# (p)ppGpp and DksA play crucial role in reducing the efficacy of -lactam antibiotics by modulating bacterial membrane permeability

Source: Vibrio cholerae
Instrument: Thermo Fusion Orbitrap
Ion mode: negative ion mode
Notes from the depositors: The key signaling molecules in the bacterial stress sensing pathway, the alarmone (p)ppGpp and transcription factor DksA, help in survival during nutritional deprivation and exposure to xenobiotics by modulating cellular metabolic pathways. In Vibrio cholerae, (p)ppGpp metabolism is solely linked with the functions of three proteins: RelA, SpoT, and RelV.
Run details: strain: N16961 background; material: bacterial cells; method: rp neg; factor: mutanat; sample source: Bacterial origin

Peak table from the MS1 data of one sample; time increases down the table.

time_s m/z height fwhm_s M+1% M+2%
711 192.9894 1.5e4 76 - -
711 777.5040 1.2e4 16 - -
711 912.4547 1.1e4 13 - -
711 892.4550 8.8e3 23 - -
711 396.1464 7.6e3 23 - -
711 128.9967 7.5e3 52 - -
711 142.9924 7.4e3 69 - -
711 133.0080 7.4e3 14 - -
711 272.9592 6.9e3 20 - -
711 215.0328 6.0e3 11 - -
712 844.4662 2.3e4 14 40 -
712 170.8708 1.8e4 22 - -
712 849.4452 1.6e4 16 - -
712 133.9234 1.5e4 61 - -
712 218.9824 1.5e4 29 - -
712 167.9317 1.2e4 29 - -
712 441.1268 1.1e4 20 - -
712 260.9023 1.1e4 29 - -
712 455.1424 9.8e3 16 - -
712 835.4411 8.7e3 11 - -
712 243.8900 8.4e3 20 - -
712 126.8808 7.9e3 22 - -
714 294.8854 3.0e4 20 - -
714 138.8690 2.7e4 18 - -
714 434.8721 2.6e4 14 - -
714 187.8610 2.5e4 20 - -
714 82.9540 2.0e4 34 - -
714 148.9496 1.9e4 34 - -
714 278.9078 1.3e4 20 - -
714 418.8947 1.1e4 18 - -
714 235.8582 1.1e4 14 - -
714 486.8821 1.1e4 18 - -
714 205.8397 1.1e4 14 - -
714 872.4781 1.0e4 20 - -
714 296.8824 9.1e3 16 - -
714 207.8368 9.1e3 14 - -
714 279.8668 8.8e3 14 - -
714 286.9699 8.4e3 29 - -
714 841.4578 7.5e3 11 - -
714 130.9288 7.4e3 45 - -
714 150.9467 7.0e3 20 - -
714 410.1621 6.9e3 13 - -
714 632.8175 6.2e3 7 - -
714 201.8893 6.2e3 14 - -
714 159.9818 6.2e3 43 - -
716 502.8597 2.9e4 16 - -
716 328.8808 2.3e4 18 - -
716 356.9241 2.2e4 25 - -
716 362.8727 1.8e4 16 - -
716 215.8685 1.5e4 22 - -
716 140.8678 1.4e4 16 - -
716 797.4382 1.4e4 32 - -
716 233.8612 1.3e4 20 - -
716 813.4691 1.3e4 27 - -
716 519.8498 1.2e4 14 - -
716 308.9072 1.1e4 18 - -
716 554.8693 1.0e4 20 - -
716 172.8678 9.9e3 23 - -
716 119.9074 9.4e3 20 - -
716 183.9145 8.9e3 32 - -
716 396.8682 8.9e3 25 - -
716 322.8871 8.1e3 29 - -
716 270.9060 7.7e3 29 - -
716 451.8623 7.6e3 9 - -
716 373.9143 7.6e3 23 - -
716 320.8489 7.4e3 18 - -
716 319.8896 7.1e3 25 - -
718 181.9174 3.3e4 25 - -
718 570.8470 3.0e4 18 - -
718 457.8794 2.7e4 21 - -
718 138.8708 2.5e4 16 - -
718 182.8589 2.4e4 18 - -
718 430.8603 2.2e4 18 - -
718 424.9116 2.0e4 27 - -
718 305.9268 1.9e4 23 - -
718 182.8609 1.7e4 16 - -
718 184.8578 1.7e4 16 - -
718 190.8908 1.6e4 25 - -
718 201.8481 1.6e4 13 - -
718 199.8511 1.6e4 11 - -
718 144.9039 1.2e4 23 - -
718 189.8580 1.2e4 23 - -
718 146.9008 1.2e4 23 - -
718 163.8973 1.1e4 29 - -
718 311.8757 9.7e3 14 - -
718 320.8866 9.6e3 32 - -
718 469.2842 9.4e3 16 - -
718 318.8520 8.8e3 14 - -
718 246.9366 8.7e3 29 - -
718 154.8984 7.4e3 21 - -
718 218.9344 6.0e3 37 - -
718 560.8181 6.0e3 18 - -
718 322.9170 5.9e3 18 - -
720 389.8918 2.9e4 22 - -
720 799.4541 2.4e4 25 44 -
720 638.8346 2.1e4 18 - -
720 188.8938 2.0e4 29 - -
720 199.8490 1.8e4 16 - -
720 498.8479 1.7e4 20 - -
720 388.8748 1.1e4 20 - -
720 330.8776 1.0e4 20 - -
720 336.8947 9.3e3 29 - -
720 587.8371 8.7e3 18 - -
720 432.8573 8.6e3 13 - -
720 227.9668 8.1e3 41 - -
720 706.8217 8.1e3 23 - -
720 328.8896 8.0e3 21 - -
720 474.8693 7.6e3 27 - -
720 441.9018 7.3e3 16 - -
720 396.8521 6.1e3 21 - -
720 387.8767 6.1e3 37 - -
720 195.9391 5.3e3 27 - -
721 873.4910 2.7e4 23 45 -
721 200.9196 2.5e4 32 - -
721 525.8668 2.2e4 23 - -
721 545.2290 2.1e4 27 24 -
721 234.9119 1.7e4 29 - -
721 871.4754 1.7e4 23 - -
721 158.9284 1.6e4 32 - -
721 110.9428 1.5e4 32 - -
721 317.8925 1.5e4 30 - -
721 302.8994 1.5e4 25 - -
721 899.5065 1.5e4 27 58 -
721 249.9050 1.4e4 29 - -
721 276.9241 1.4e4 25 - -
721 338.8941 1.2e4 23 - -
721 216.9372 1.2e4 39 - -
721 492.8990 1.1e4 38 - -
721 661.8415 9.0e3 21 - -
721 406.8812 8.9e3 23 - -
721 284.9248 8.6e3 32 - -
721 290.8735 8.5e3 20 - -
721 136.9322 8.3e3 25 - -
721 112.9397 7.7e3 30 - -
721 515.8379 7.2e3 25 - -
721 379.8631 6.3e3 16 - -
721 386.8395 6.2e3 9 - -
723 156.9296 2.1e4 36 - -
723 436.8772 2.1e4 27 - -
723 202.9184 1.9e4 29 - -
723 266.9103 1.8e4 29 - -
723 571.2445 1.7e4 21 - -
723 185.9112 1.7e4 27 - -
723 370.8869 1.3e4 34 - -
723 326.8659 1.2e4 25 - -
723 228.9636 1.0e4 50 - -
723 324.8689 9.8e3 27 - -
723 256.8815 8.5e3 21 - -
723 332.8765 8.2e3 16 - -
723 358.8610 7.1e3 25 - -
723 473.8527 6.9e3 21 - -
723 458.8615 6.9e3 14 - -
723 258.8784 6.7e3 34 - -
723 419.8754 6.6e3 25 - -
723 583.8255 5.7e3 11 - -
723 426.8486 5.0e3 9 - -
725 644.8517 1.9e4 29 - -
725 524.8501 1.4e4 25 - -
725 593.8542 1.4e4 23 - -
725 592.8377 1.4e4 25 - -
725 566.8352 1.2e4 23 - -
725 344.9115 9.4e3 39 - -
725 712.8391 8.5e3 37 - -
725 634.8226 8.4e3 28 - -
725 239.9876 7.5e3 27 - -
725 464.8557 7.3e3 21 - -
725 192.8896 6.4e3 16 - -
725 542.8565 5.5e3 23 - -
725 582.8091 5.5e3 21 - -
725 702.8102 5.2e3 25 - -
725 586.8205 5.0e3 12 - -
725 500.8446 4.7e3 12 - -
725 402.8701 4.2e3 39 - -
727 362.9411 3.2e4 41 - -
727 463.8962 2.4e4 41 - -
727 530.8672 1.9e4 34 - -
727 504.8648 1.8e4 30 - -
727 155.0097 1.3e4 78 - -
727 456.8626 1.3e4 32 - -
727 404.8821 1.3e4 27 - -
727 268.9072 1.2e4 32 - -
727 453.8674 1.2e4 28 - -
727 198.9316 1.1e4 34 - -
727 660.8251 9.9e3 25 - -
727 392.8565 9.9e3 27 - -
727 520.8389 8.7e3 16 - -
727 394.8533 8.7e3 27 - -
727 560.8865 8.6e3 27 - -
727 521.8548 7.6e3 41 - -
727 390.8808 7.0e3 43 - -
727 541.8405 7.0e3 20 - -
727 360.8580 6.3e3 11 - -
727 728.8125 6.0e3 23 - -
727 609.8279 5.1e3 16 - -
728 582.8810 2.2e4 37 - -
728 157.0117 2.1e4 64 - -
728 462.8798 2.0e4 32 - -
728 334.8977 1.9e4 23 - -
728 243.9563 1.8e4 48 - -
728 402.8852 1.7e4 32 - -
